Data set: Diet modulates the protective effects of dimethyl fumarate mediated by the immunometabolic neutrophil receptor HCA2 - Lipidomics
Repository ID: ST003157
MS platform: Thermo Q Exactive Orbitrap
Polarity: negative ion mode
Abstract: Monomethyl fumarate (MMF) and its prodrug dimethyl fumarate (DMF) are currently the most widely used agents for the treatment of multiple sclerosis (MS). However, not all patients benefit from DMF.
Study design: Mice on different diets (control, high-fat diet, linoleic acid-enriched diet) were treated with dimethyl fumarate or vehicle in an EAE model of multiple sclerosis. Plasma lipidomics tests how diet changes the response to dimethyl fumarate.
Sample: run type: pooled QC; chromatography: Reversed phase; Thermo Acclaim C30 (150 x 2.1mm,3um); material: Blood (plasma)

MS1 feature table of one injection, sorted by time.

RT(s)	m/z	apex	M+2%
306	459.327	1.4e5	-
306	822.232	8.0e4	-
306	1067.164	5.4e4	-
307	846.518	4.6e4	-
309	752.516	2.6e5	-
309	425.364	3.9e4	-
309	820.503	3.6e4	-
311	734.444	3.5e4	-
312	913.586	5.0e5	-
312	677.489	5.4e4	-
312	862.607	4.4e4	-
313	978.597	2.1e5	19
313	509.331	9.4e4	-
313	617.468	4.6e4	-
313	665.489	4.4e4	-
315	1029.596	5.7e4	-
315	1311.675	5.3e4	-
315	1465.973	5.1e4	-
315	937.585	4.6e4	-
315	510.882	4.5e4	-
315	550.353	4.3e4	-
315	605.468	3.8e4	-
316	508.357	2.0e5	6
316	576.345	5.0e4	-
318	467.321	4.9e5	-
318	722.506	1.0e5	-
318	566.364	7.3e4	-
318	534.373	6.3e4	-
318	535.309	4.4e4	-
318	440.081	3.7e4	-
319	676.502	1.3e5	-
319	564.299	6.3e4	-
319	615.297	4.6e4	-
319	712.480	4.1e4	33
319	608.432	3.5e4	-
321	547.309	1.1e5	-
321	472.348	3.9e4	-
321	751.272	3.6e4	-
321	610.411	3.4e4	-
322	522.394	1.0e5	-
